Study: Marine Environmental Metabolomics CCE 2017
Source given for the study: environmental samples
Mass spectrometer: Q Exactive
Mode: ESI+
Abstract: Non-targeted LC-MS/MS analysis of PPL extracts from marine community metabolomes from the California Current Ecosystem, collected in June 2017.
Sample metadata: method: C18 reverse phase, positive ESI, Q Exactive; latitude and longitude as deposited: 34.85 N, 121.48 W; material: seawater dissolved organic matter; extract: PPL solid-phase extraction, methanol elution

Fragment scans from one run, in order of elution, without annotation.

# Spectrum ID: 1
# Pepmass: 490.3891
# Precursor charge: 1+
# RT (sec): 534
m/z  Relative
110.0966  1.00
490.3895  0.47
472.3791  0.25
93.0700  0.04

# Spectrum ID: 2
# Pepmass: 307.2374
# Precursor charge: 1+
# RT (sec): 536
m/z  Relative
289.2274  1.00
307.2380  0.56
261.2327  0.24
289.1787  0.07
271.1697  0.04
107.0857  0.04
247.1334  0.04
121.1014  0.04

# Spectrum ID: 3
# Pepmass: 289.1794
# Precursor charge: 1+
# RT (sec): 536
m/z  Relative
289.1792  1.00
271.1693  0.49
149.0603  0.27
243.1747  0.18
229.1590  0.17
145.1016  0.17
151.0755  0.17
159.1172  0.17
121.1014  0.16
109.0648  0.15
173.0967  0.15
95.0856  0.14
133.1013  0.13
213.1277  0.12

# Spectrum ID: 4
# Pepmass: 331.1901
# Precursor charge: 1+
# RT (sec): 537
m/z  Relative
331.1894  1.00
313.1794  0.29
285.1845  0.17
109.1012  0.15
159.0806  0.14
107.0859  0.12
295.1690  0.11
271.1688  0.10
173.0964  0.09
269.1906  0.09
119.0856  0.09
143.0856  0.09
111.1168  0.09
211.1120  0.08

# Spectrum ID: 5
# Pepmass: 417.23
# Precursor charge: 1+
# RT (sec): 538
m/z  Relative
417.2272  1.00
107.0854  0.18
119.0857  0.18
81.0702  0.15
145.1011  0.14
93.0700  0.09
121.1012  0.09
85.0651  0.08
105.0701  0.08
161.0964  0.08
159.1169  0.08
109.0651  0.07
171.1176  0.07
385.2025  0.07

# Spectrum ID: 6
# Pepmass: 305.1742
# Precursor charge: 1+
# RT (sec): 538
m/z  Relative
305.1729  1.00
287.1636  0.38
109.0649  0.27
259.1693  0.26
245.1540  0.22
95.0859  0.21
159.1171  0.20
171.1167  0.18
145.1011  0.17
119.0857  0.17
295.7050  0.16
157.1014  0.16
107.0857  0.16
121.1012  0.16

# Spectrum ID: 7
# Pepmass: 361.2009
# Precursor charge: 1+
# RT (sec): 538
m/z  Relative
361.1999  1.00
343.1919  0.17
329.1753  0.12
325.1794  0.11
119.0860  0.10
133.1013  0.10
269.1534  0.10
315.1955  0.10
145.1019  0.10
95.0495  0.09
199.1124  0.09
283.1690  0.09
149.0966  0.09
343.1547  0.07

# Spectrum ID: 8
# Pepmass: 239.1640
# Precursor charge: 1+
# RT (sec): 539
m/z  Relative
239.1643  1.00
221.1539  0.42
193.1226  0.40
137.0963  0.38
85.0650  0.37
109.0650  0.18
179.1069  0.17
151.0755  0.13
119.0857  0.06
109.1014  0.05
95.0855  0.05
155.1069  0.05
133.1015  0.04
107.0855  0.04

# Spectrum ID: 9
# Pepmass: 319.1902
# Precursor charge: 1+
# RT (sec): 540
m/z  Relative
319.1892  1.00
301.1797  0.50
126.0317  0.45
273.1850  0.35
95.0858  0.33
194.1910  0.29
119.0857  0.24
133.1013  0.23
109.1013  0.23
121.1014  0.22
157.1016  0.22
185.1326  0.22
107.0855  0.21
283.1690  0.21

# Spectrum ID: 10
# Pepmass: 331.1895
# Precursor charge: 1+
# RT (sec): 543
m/z  Relative
331.1893  1.00
313.1795  0.23
285.1844  0.13
159.1172  0.09
157.1014  0.09
173.0965  0.08
133.1013  0.08
271.1678  0.08
107.0856  0.07
211.1486  0.07
295.1685  0.07
169.1015  0.07
95.0857  0.07
119.0859  0.07

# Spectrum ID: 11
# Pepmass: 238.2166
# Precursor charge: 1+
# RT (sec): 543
m/z  Relative
196.2061  1.00
238.2169  0.42
95.0857  0.29
109.1011  0.21
81.0702  0.20
112.1122  0.15
123.1166  0.09
179.1801  0.04

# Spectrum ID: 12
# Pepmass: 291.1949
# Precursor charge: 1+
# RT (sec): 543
m/z  Relative
273.1848  1.00
291.1950  0.44
231.1746  0.26
255.1743  0.16
229.1588  0.14
175.1120  0.12
203.1434  0.12
133.1012  0.11
213.1640  0.09
171.1168  0.09
231.1392  0.08
119.0857  0.08
211.1486  0.08
107.0855  0.07

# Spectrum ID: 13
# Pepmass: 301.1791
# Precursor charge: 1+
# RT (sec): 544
m/z  Relative
301.1792  1.00
283.1687  0.34
173.1327  0.30
149.1329  0.16
240.2324  0.15
93.0699  0.15
159.1170  0.14
119.0857  0.13
251.1644  0.13
107.0857  0.13
95.0856  0.11
255.1747  0.11
133.1014  0.11
145.1013  0.11

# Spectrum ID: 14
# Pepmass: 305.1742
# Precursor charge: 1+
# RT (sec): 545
m/z  Relative
305.1729  1.00
287.1642  0.44
259.1701  0.31
245.1542  0.24
107.0854  0.22
287.2020  0.22
157.1015  0.22
159.1172  0.21
185.1327  0.19
269.1538  0.19
121.1012  0.18
133.1012  0.18
109.0650  0.18
81.0701  0.17

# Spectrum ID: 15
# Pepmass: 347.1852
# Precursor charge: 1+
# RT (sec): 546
m/z  Relative
347.1846  1.00
301.1797  0.31
255.1746  0.28
283.1695  0.25
183.1170  0.18
159.1170  0.16
329.1740  0.15
199.1115  0.12
239.1791  0.12
119.0858  0.11
171.1172  0.10
213.1274  0.09
185.0959  0.09
257.1912  0.09

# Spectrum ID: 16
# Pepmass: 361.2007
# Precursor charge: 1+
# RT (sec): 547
m/z  Relative
361.1996  1.00
343.1901  0.18
119.0858  0.18
297.1846  0.16
301.1794  0.15
107.0856  0.15
159.1169  0.15
133.1014  0.14
315.1953  0.14
195.1172  0.13
109.0650  0.13
145.1013  0.13
320.1911  0.12
171.1164  0.11

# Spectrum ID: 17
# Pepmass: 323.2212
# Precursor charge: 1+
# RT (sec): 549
m/z  Relative
213.1641  1.00
133.1013  0.97
231.1747  0.95
147.1169  0.86
121.1013  0.75
323.2214  0.70
119.0857  0.50
131.0857  0.45
135.1167  0.44
107.0857  0.43
105.0700  0.43
93.0701  0.39
145.1013  0.39
81.0701  0.39

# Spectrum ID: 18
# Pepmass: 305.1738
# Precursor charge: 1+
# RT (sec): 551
m/z  Relative
305.1733  1.00
287.1641  0.43
259.1691  0.34
109.0649  0.25
205.1228  0.22
107.0855  0.22
159.1171  0.22
203.1064  0.22
145.1014  0.18
245.1545  0.17
171.1172  0.17
269.1538  0.17
157.1016  0.16
133.1013  0.16

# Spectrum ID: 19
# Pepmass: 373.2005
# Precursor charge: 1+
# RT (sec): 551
m/z  Relative
373.1998  1.00
327.1948  0.19
109.0651  0.19
355.1904  0.12
309.1842  0.12
171.1169  0.12
159.1173  0.10
105.0700  0.10
157.1011  0.10
281.1890  0.09
183.1174  0.08
253.1590  0.08
211.1118  0.08
93.0698  0.08

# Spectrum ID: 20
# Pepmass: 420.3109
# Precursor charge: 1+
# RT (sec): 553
m/z  Relative
402.3015  1.00
96.0809  0.58
94.0652  0.58
384.2911  0.31
150.1280  0.20
420.3116  0.17
93.0699  0.15
121.0652  0.14
205.1222  0.14
79.0545  0.12
119.0859  0.08
121.1010  0.07
385.1980  0.07
107.0854  0.07

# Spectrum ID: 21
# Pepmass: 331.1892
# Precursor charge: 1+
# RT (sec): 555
m/z  Relative
331.1889  1.00
313.1796  0.20
271.1689  0.11
285.1852  0.10
119.0856  0.08
121.1013  0.08
161.0970  0.08
105.0700  0.07
133.1015  0.07
211.1490  0.07
93.0699  0.07
95.0856  0.07
159.1176  0.07
171.1170  0.07

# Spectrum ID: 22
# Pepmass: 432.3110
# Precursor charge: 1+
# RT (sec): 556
m/z  Relative
414.3011  1.00
96.0809  0.71
94.0652  0.52
396.2909  0.34
432.3109  0.30
93.0699  0.17
205.1224  0.16
150.1283  0.14
121.0647  0.13
79.0543  0.11
107.0857  0.10
222.1495  0.09
204.1385  0.08
135.1168  0.08

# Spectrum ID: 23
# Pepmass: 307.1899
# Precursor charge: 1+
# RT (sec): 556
m/z  Relative
307.1892  1.00
289.1792  0.29
261.1845  0.13
271.1687  0.12
231.1387  0.11
123.1169  0.11
121.1015  0.11
243.1749  0.10
189.1274  0.09
95.0857  0.09
133.1013  0.09
167.0703  0.08
149.0965  0.08
119.0858  0.08

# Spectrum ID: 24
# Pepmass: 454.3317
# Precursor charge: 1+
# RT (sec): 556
m/z  Relative
454.3365  1.00
436.3225  0.91
187.1486  0.82
119.0856  0.81
121.1012  0.78
147.0806  0.77
133.1013  0.76
107.0857  0.71
93.0700  0.67
161.1330  0.61
135.1170  0.61
121.0650  0.60
173.1326  0.59
145.1015  0.53

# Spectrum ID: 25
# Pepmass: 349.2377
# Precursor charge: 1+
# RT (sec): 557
m/z  Relative
331.1909  1.00
257.1537  1.00
285.1854  0.82
107.0856  0.80
303.1956  0.78
313.1793  0.69
171.1167  0.63
203.1067  0.61
133.1016  0.58
145.1015  0.57
173.1327  0.55
211.1491  0.55
183.1173  0.54
219.1019  0.53

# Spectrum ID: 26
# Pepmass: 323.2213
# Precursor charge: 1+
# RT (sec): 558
m/z  Relative
133.1013  1.00
231.1748  0.89
213.1641  0.85
147.1171  0.75
323.2205  0.53
121.1013  0.50
119.0857  0.39
91.0543  0.39
135.1170  0.36
131.0857  0.35
171.1171  0.34
145.1014  0.34
105.0700  0.32
157.1015  0.29

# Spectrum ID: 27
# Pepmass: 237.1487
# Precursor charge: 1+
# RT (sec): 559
m/z  Relative
113.0234  1.00
237.1484  0.20
121.1013  0.17
125.1326  0.15
219.1383  0.12
85.0286  0.10
173.1327  0.08
83.0858  0.06
137.0599  0.05

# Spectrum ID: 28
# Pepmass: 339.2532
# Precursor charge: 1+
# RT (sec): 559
m/z  Relative
303.2315  1.00
273.2213  1.00
285.2213  0.79
161.1328  0.75
173.1329  0.74
185.1328  0.67
187.1486  0.56
159.1169  0.55
131.0858  0.50
324.1510  0.48
119.0855  0.48
95.0857  0.46
145.1015  0.46
197.1328  0.44

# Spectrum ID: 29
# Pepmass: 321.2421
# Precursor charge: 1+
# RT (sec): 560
m/z  Relative
303.2317  1.00
107.0855  0.91
81.0702  0.90
303.1947  0.86
133.1018  0.72
173.1330  0.68
119.0859  0.65
109.1012  0.62
159.1169  0.62
145.1015  0.62
303.1593  0.60
95.0856  0.53
285.1848  0.52
275.1643  0.50

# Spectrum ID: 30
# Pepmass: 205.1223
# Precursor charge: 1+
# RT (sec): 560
m/z  Relative
205.1225  1.00
159.1171  0.31
187.1120  0.20
145.1012  0.12
119.0856  0.10
163.1118  0.09
107.0856  0.09
131.0857  0.09
113.9639  0.06
95.0493  0.06
105.0701  0.05
113.0597  0.04
135.1170  0.04
177.1274  0.04

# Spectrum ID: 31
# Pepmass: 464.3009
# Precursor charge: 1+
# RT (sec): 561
m/z  Relative
109.1014  1.00
135.1170  0.99
151.1120  0.80
428.2801  0.80
121.1013  0.75
107.0857  0.63
159.1172  0.63
171.1171  0.58
446.2908  0.58
106.0500  0.57
185.1327  0.54
173.1328  0.43
147.1170  0.42
133.1013  0.41

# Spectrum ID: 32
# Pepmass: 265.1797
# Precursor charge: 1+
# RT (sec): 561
m/z  Relative
247.1695  1.00
219.1747  0.50
229.1589  0.45
159.1171  0.19
145.1013  0.18
201.1641  0.17
189.1277  0.16
163.1120  0.15
265.1801  0.14
211.1487  0.14
179.1069  0.12
187.1123  0.11
191.1070  0.11
177.0914  0.11

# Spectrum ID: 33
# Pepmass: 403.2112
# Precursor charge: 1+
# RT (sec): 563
m/z  Relative
403.2096  1.00
147.0807  0.66
121.0650  0.42
145.0650  0.24
385.1964  0.22
105.0701  0.22
119.0858  0.21
81.0703  0.20
367.1886  0.18
93.0700  0.16
107.0858  0.15
133.0650  0.15
349.1797  0.14
133.1012  0.14

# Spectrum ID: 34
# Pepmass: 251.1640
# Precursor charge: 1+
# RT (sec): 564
m/z  Relative
233.1540  1.00
251.1632  0.61
109.1014  0.55
191.1431  0.51
219.1380  0.42
159.1165  0.32
173.1331  0.32
105.0702  0.30
95.0856  0.29
121.1012  0.29
107.0857  0.29
119.0854  0.29
191.1059  0.28
133.1016  0.26

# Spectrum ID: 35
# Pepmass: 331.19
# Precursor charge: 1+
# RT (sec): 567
m/z  Relative
331.1891  1.00
313.1794  0.23
105.0336  0.19
193.0859  0.17
285.1848  0.17
107.0856  0.11
271.1696  0.11
171.1168  0.11
121.1014  0.10
197.1336  0.10
81.0699  0.10
133.1011  0.10
165.0548  0.09
295.1686  0.09

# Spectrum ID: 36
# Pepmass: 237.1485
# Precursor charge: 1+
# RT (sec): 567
m/z  Relative
161.1327  1.00
219.1383  0.92
159.1171  0.86
205.1225  0.84
237.1483  0.30
191.1433  0.26
177.1276  0.23
131.0856  0.21
119.0857  0.20
133.1013  0.20
187.1121  0.17
121.1013  0.16
135.1170  0.13
105.0700  0.11

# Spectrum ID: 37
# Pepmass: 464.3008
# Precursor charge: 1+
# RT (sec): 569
m/z  Relative
109.1013  1.00
135.1169  0.95
428.2799  0.93
151.1120  0.74
121.1013  0.74
446.2906  0.68
107.0856  0.61
159.1171  0.60
185.1327  0.58
171.1170  0.57
106.0500  0.54
147.1170  0.48
173.1327  0.44
241.1952  0.43

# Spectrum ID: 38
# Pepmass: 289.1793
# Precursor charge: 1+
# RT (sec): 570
m/z  Relative
151.0756  1.00
289.1789  0.61
231.1384  0.34
175.0755  0.26
271.1689  0.25
171.1172  0.16
243.1744  0.10
161.0963  0.09
109.0646  0.09
229.1596  0.09
119.0856  0.09
137.0965  0.08
107.0855  0.08
109.1012  0.08

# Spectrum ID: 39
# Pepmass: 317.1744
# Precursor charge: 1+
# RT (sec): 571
m/z  Relative
317.1732  1.00
107.0857  0.26
299.1640  0.26
299.1999  0.26
161.1328  0.19
157.1011  0.18
159.1172  0.18
271.1707  0.17
95.0856  0.16
257.1893  0.16
119.0859  0.14
171.1169  0.14
133.1010  0.14
257.1540  0.14

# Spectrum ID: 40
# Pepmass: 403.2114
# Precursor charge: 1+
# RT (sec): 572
m/z  Relative
403.2092  1.00
147.0807  0.31
95.0856  0.27
121.0650  0.27
133.1017  0.23
119.0857  0.21
107.0854  0.17
109.1012  0.16
385.2387  0.15
145.0649  0.13
105.0701  0.13
121.1014  0.12
151.0756  0.12
95.0492  0.12

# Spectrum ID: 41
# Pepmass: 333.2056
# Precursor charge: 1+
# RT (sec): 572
m/z  Relative
333.2071  1.00
315.1959  0.34
107.0856  0.28
159.1174  0.22
287.2003  0.21
121.1013  0.19
119.0856  0.18
81.0703  0.17
109.1013  0.16
297.1843  0.16
173.1325  0.16
145.1015  0.16
171.1170  0.15
105.0701  0.14

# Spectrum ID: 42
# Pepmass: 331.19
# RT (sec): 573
m/z  Relative
331.1892  1.00
313.1797  0.23
93.0701  0.22
285.1846  0.16
271.1688  0.12
153.0912  0.10
295.1687  0.09
151.0756  0.09
95.0857  0.09
157.1016  0.09
159.1174  0.09
107.0857  0.09
119.0857  0.09
171.1170  0.09

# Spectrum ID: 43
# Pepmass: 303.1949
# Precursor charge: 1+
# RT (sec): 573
m/z  Relative
303.1948  1.00
151.0755  0.21
133.1012  0.16
123.0806  0.14
285.1849  0.13
179.1068  0.12
161.0961  0.11
119.0856  0.10
207.1375  0.10
107.0857  0.10
95.0856  0.10
145.1014  0.10
121.1014  0.07
105.0698  0.07

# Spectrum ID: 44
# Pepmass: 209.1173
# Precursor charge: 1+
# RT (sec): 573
m/z  Relative
191.1068  1.00
209.1179  0.14
163.1118  0.05

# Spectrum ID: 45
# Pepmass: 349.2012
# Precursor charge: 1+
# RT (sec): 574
m/z  Relative
349.1990  1.00
331.1901  0.58
107.0856  0.43
151.1121  0.34
159.1175  0.32
313.1792  0.31
303.1957  0.31
109.1012  0.30
271.1696  0.30
93.0700  0.29
119.0855  0.28
157.1016  0.27
123.1168  0.27
95.0856  0.27

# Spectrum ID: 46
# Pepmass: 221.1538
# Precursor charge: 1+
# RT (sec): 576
m/z  Relative
221.1539  1.00
161.1326  0.29
133.1012  0.12
147.1170  0.10
119.0855  0.09
161.0964  0.06
105.0699  0.06
151.0758  0.06
121.1015  0.06
175.1483  0.05
203.1439  0.05
175.1119  0.05
163.1116  0.05
107.0858  0.04

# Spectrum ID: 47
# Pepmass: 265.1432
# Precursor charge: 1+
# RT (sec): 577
m/z  Relative
233.1539  1.00
95.0492  0.36
205.1591  0.30
191.1067  0.28
247.1693  0.26
215.1433  0.22
109.1013  0.22
121.1013  0.21
173.1324  0.20
121.0651  0.20
135.0805  0.19
187.1480  0.19
265.1440  0.18
119.0859  0.18

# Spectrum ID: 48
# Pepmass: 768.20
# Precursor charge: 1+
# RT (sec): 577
m/z  Relative
768.2045  1.00
732.2303  0.18
696.2476  0.11
694.2579  0.09
730.2204  0.05
658.2789  0.03
694.5369  0.03
474.3162  0.03
163.0774  0.03

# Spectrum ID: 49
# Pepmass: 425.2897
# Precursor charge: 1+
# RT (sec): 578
m/z  Relative
109.1014  1.00
81.0702  0.51
133.1014  0.45
93.0701  0.44
105.0700  0.44
95.0857  0.43
121.1014  0.42
95.0493  0.38
107.0855  0.33
119.0855  0.30
145.1013  0.25
123.1167  0.25
135.0804  0.25
157.1018  0.24

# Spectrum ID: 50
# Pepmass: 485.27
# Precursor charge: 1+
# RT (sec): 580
m/z  Relative
285.2422  1.00
139.0156  0.34
405.2406  0.14
95.0855  0.07
485.2650  0.07
213.0526  0.06
85.1014  0.05
109.1012  0.04
81.0701  0.04

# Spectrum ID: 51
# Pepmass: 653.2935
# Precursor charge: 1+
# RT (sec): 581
m/z  Relative
653.2927  1.00
531.2717  0.48
549.2844  0.18
635.2870  0.15
513.2595  0.07
403.1864  0.06
617.2697  0.03
575.2645  0.02
145.1018  0.02

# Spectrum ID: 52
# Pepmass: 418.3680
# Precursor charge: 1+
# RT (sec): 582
m/z  Relative
126.1279  1.00
418.3684  0.45

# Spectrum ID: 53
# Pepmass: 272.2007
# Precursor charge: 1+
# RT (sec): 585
m/z  Relative
272.2007  1.00
214.1592  0.35
174.1280  0.19
199.1355  0.13
215.1685  0.06

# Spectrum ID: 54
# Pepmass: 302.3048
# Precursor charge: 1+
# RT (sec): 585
m/z  Relative
302.3093  1.00
84.0809  0.11
88.0758  0.06
284.2943  0.06
106.0863  0.05
102.0914  0.03
113.0598  0.02
138.1281  0.02
131.0706  0.01
81.0701  0.01
85.0649  0.01
95.0855  0.01
107.0857  0.01
85.1014  0.01

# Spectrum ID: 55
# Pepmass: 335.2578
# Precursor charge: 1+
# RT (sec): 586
m/z  Relative
317.2112  1.00
85.1012  0.93
95.0855  0.68
159.1170  0.64
119.0858  0.63
109.1010  0.62
107.0856  0.54
81.0702  0.53
299.2004  0.53
135.0807  0.50
215.1434  0.48
173.1328  0.48
197.1329  0.47
187.1484  0.46

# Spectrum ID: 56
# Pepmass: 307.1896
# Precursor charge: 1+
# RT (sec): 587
m/z  Relative
307.1890  1.00
261.1848  0.43
155.1067  0.27
289.1804  0.26
95.0857  0.21
113.0963  0.20
107.0856  0.18
159.1171  0.17
145.1011  0.14
133.1011  0.13
173.1331  0.13
109.1013  0.12
97.0649  0.12
119.0858  0.11

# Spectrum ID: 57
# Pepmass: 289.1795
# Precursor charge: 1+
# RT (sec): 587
m/z  Relative
289.1790  1.00
271.1695  0.43
151.1118  0.33
189.1273  0.29
229.1580  0.25
243.1739  0.24
123.1167  0.20
171.1169  0.19
159.1166  0.18
95.0854  0.18
231.1384  0.17
107.0856  0.17
185.1326  0.17
145.1013  0.17

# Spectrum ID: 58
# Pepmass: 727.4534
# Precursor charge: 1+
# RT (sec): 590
m/z  Relative
727.4584  1.00
375.2511  0.87
695.4257  0.60
677.4195  0.27
184.0738  0.19
107.0860  0.05
659.4130  0.04
98.0968  0.04
641.3928  0.04
248.2012  0.04

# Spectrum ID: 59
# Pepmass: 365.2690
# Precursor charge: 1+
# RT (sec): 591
m/z  Relative
97.1013  1.00
173.1327  0.64
329.2473  0.41
161.1327  0.40
131.0857  0.37
185.1326  0.36
109.1013  0.32
145.1013  0.31
95.0856  0.30
159.1171  0.30
119.0857  0.27
311.2365  0.23
105.0700  0.23
81.0701  0.21

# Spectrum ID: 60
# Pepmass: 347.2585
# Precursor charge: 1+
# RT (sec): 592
m/z  Relative
107.0857  1.00
121.1011  0.99
185.1327  0.94
119.0857  0.92
145.1012  0.90
173.1328  0.80
159.1172  0.80
109.1012  0.78
81.0701  0.77
157.1015  0.72
95.0855  0.71
171.1169  0.69
329.2118  0.68
97.1011  0.66

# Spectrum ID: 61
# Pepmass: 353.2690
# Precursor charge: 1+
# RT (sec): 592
m/z  Relative
287.2368  1.00
317.2469  0.81
119.0856  0.77
175.1482  0.76
187.1485  0.68
145.1015  0.65
107.0857  0.65
299.2365  0.64
173.1327  0.62
109.1013  0.60
95.0856  0.54
159.1168  0.49
133.1013  0.46
121.1014  0.45

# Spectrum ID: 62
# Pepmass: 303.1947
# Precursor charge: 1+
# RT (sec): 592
m/z  Relative
303.1951  1.00
151.0756  0.19
285.1847  0.16
123.0806  0.14
95.0856  0.11
189.1277  0.10
161.0965  0.09
207.1381  0.09
119.0857  0.08
107.0855  0.08
109.1013  0.07
133.1008  0.07
257.1895  0.07
95.0491  0.07

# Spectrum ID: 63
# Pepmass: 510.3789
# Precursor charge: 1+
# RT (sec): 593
m/z  Relative
510.3799  1.00
492.3685  0.32
104.1071  0.10
196.1334  0.08
474.3575  0.07
385.2761  0.04
107.0856  0.02
184.0741  0.02
133.1013  0.02
456.3486  0.02
81.0703  0.02

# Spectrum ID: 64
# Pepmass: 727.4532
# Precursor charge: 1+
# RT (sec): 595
m/z  Relative
695.4275  1.00
727.4597  0.59
677.4167  0.22
184.0738  0.11
659.4052  0.08
387.2649  0.06

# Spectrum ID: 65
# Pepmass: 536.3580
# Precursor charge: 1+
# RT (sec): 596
m/z  Relative
104.1071  1.00
536.3591  0.79
132.1021  0.20

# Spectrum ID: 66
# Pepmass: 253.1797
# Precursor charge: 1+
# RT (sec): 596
m/z  Relative
197.1174  1.00
141.0547  0.44
179.1067  0.18
253.1791  0.16
123.0442  0.08
95.0854  0.07
97.0285  0.07
221.1501  0.06
109.1013  0.06
119.0858  0.06
121.1013  0.05
95.0491  0.04
151.1119  0.04
133.1016  0.04

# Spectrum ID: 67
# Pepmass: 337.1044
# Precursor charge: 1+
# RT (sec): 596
m/z  Relative
337.1058  1.00
121.1015  0.23
119.0859  0.19
95.0856  0.19
319.2260  0.16
123.1170  0.16
245.1541  0.16
301.2175  0.15
133.1015  0.14
147.1171  0.14
157.1008  0.14
93.0698  0.14
107.0860  0.13
173.1317  0.11

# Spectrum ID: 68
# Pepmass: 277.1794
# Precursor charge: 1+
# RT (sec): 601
m/z  Relative
165.0549  1.00
147.0442  0.76
221.1176  0.48
203.1066  0.20
277.1793  0.11
259.1695  0.07

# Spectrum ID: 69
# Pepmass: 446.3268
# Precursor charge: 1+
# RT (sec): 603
m/z  Relative
98.0965  1.00
446.3266  0.62
428.3164  0.36
210.1492  0.27
228.1597  0.16
410.3065  0.10

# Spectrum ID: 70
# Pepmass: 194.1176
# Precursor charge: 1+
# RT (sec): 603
m/z  Relative
194.1176  1.00
135.0442  0.49
149.0963  0.45
121.1013  0.10
95.0492  0.08
111.9687  0.06
93.0699  0.06
138.0913  0.06
177.0911  0.05
129.9790  0.05
149.0598  0.04
121.0646  0.03
151.1119  0.03
107.0490  0.03

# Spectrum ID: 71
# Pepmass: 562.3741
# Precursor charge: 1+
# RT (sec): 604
m/z  Relative
104.1071  1.00
562.3750  0.66
132.1020  0.21
178.1076  0.05
86.0965  0.04

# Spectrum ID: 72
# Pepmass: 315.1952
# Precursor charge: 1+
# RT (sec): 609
m/z  Relative
315.1949  1.00
187.1119  0.78
229.1952  0.54
297.1846  0.47
199.1119  0.13
269.1899  0.12
173.1329  0.09
145.1010  0.08
157.1009  0.08
213.1279  0.08
171.1164  0.07
95.0856  0.07
159.1170  0.07
107.0855  0.07

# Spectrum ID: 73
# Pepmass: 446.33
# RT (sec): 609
m/z  Relative
98.0965  1.00
446.3276  0.59
428.3169  0.42
210.1492  0.17
228.1602  0.15
410.3061  0.09
431.0972  0.06

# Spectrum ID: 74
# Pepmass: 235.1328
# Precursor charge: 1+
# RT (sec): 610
m/z  Relative
217.1226  1.00
235.1330  0.39
175.0757  0.15
175.1118  0.10
175.1481  0.10
95.0857  0.09
119.0855  0.08
105.0699  0.07
147.0803  0.07
133.1011  0.07
189.1277  0.07
121.1012  0.06
179.0703  0.06
147.1171  0.05

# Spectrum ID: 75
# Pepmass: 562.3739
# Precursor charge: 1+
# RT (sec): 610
m/z  Relative
104.1071  1.00
562.3747  0.71
132.1020  0.20

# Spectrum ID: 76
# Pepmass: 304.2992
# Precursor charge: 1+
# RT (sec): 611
m/z  Relative
304.2995  1.00
91.0543  0.42
212.2375  0.24

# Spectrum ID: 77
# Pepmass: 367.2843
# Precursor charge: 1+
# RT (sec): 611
m/z  Relative
85.1013  1.00
331.2628  0.24
301.2523  0.24
175.1484  0.19
313.2520  0.18
119.0855  0.16
187.1482  0.16
109.1012  0.15
107.0856  0.15
173.1327  0.13
145.1013  0.12
95.0855  0.12
133.1012  0.11
159.1169  0.10

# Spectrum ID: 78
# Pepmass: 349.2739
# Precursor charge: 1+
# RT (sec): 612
m/z  Relative
85.1013  1.00
185.0965  0.65
107.0857  0.64
95.0858  0.59
119.0855  0.53
203.1068  0.52
109.1014  0.51
157.1015  0.49
159.1172  0.47
145.1014  0.47
81.0702  0.46
331.2275  0.41
133.1016  0.40
173.1330  0.38

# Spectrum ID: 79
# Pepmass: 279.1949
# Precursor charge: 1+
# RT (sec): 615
m/z  Relative
247.1693  1.00
219.1747  0.62
229.1590  0.51
201.1641  0.23
159.1171  0.17
145.1014  0.17
211.1482  0.16
189.1275  0.14
279.1958  0.11
149.0233  0.09
187.1125  0.09
173.1330  0.08
163.1119  0.08
191.1069  0.08

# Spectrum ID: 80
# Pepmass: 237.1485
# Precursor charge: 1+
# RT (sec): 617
m/z  Relative
219.1384  1.00
237.1487  0.30
121.1012  0.11
95.0858  0.10
109.1014  0.08
107.0858  0.08
219.1745  0.08
172.9781  0.08
177.1278  0.07
159.1170  0.07
149.0962  0.07
131.0857  0.06
135.0808  0.06
163.1120  0.06

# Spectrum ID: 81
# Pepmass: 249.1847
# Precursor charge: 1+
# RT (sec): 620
m/z  Relative
249.1847  1.00
193.1225  0.47
133.1010  0.12
95.0855  0.11
119.0855  0.10
161.0959  0.10
175.1123  0.10
121.1011  0.09
189.1268  0.09
107.0855  0.09
147.1170  0.08
137.0598  0.05
93.0701  0.05
105.0696  0.05

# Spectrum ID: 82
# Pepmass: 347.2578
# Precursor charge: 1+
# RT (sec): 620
m/z  Relative
85.1014  1.00
173.1329  0.65
347.2579  0.52
329.2480  0.32
185.1328  0.26
119.0858  0.21
157.1014  0.21
121.1013  0.18
171.1171  0.18
95.0858  0.18
145.1014  0.18
133.1012  0.18
199.1484  0.16
311.2367  0.16

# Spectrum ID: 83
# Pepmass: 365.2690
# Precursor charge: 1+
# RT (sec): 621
m/z  Relative
173.1327  1.00
85.1014  0.94
329.2474  0.30
185.1322  0.20
131.0858  0.19
119.0859  0.18
159.1173  0.18
95.0856  0.17
145.1014  0.17
157.1016  0.17
121.1012  0.16
107.0856  0.16
197.1329  0.14
311.2361  0.14

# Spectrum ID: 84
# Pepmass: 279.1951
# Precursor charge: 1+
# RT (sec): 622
m/z  Relative
149.0238  1.00
247.1699  0.64
145.1014  0.37
159.1174  0.34
81.0702  0.30
121.1012  0.29
95.0859  0.28
219.1746  0.24
219.1385  0.23
201.1642  0.23
261.1854  0.22
109.1018  0.19
135.1165  0.19
107.0859  0.13

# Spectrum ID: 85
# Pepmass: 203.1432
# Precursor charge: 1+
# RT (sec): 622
m/z  Relative
203.1433  1.00
185.1327  0.32
170.1092  0.13
157.1014  0.06
119.0857  0.03
161.1327  0.03

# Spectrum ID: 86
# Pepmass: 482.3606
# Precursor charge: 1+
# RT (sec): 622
m/z  Relative
104.1071  1.00
482.3622  0.18
184.0737  0.13
86.0966  0.12
125.0000  0.06

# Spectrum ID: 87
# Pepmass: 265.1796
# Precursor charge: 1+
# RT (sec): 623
m/z  Relative
233.1539  1.00
109.1013  0.46
123.1168  0.14
151.0756  0.14
215.1437  0.12
95.0856  0.11
177.0914  0.11
187.1482  0.09
189.1640  0.09
119.0858  0.08
133.1013  0.07
107.0856  0.07
165.0911  0.06
81.0701  0.06

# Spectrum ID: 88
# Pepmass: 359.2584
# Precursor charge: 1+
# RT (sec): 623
m/z  Relative
109.1012  1.00
359.2567  0.95
107.0858  0.80
95.0857  0.75
341.2489  0.58
157.1012  0.39
97.1014  0.39
81.0702  0.38
187.1485  0.37
105.0700  0.35
93.0699  0.35
119.0858  0.34
173.1328  0.34
121.1012  0.33

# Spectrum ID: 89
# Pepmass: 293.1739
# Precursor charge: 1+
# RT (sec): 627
m/z  Relative
237.1124  1.00
293.1747  0.58
209.1174  0.37
181.0497  0.34
153.0549  0.10
191.1064  0.09
219.1017  0.08
111.0442  0.07

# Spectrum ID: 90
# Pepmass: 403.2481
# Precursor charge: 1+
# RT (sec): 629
m/z  Relative
133.1013  1.00
95.0856  0.68
161.1327  0.49
169.0862  0.40
105.0700  0.23
137.0963  0.21
151.0756  0.19
119.0856  0.18
195.1017  0.18
107.0856  0.16
403.2466  0.16
109.1013  0.15
149.0963  0.15
131.0857  0.14

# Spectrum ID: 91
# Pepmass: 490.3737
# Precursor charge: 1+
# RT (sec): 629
m/z  Relative
104.1071  1.00
490.3743  0.96
132.1020  0.20
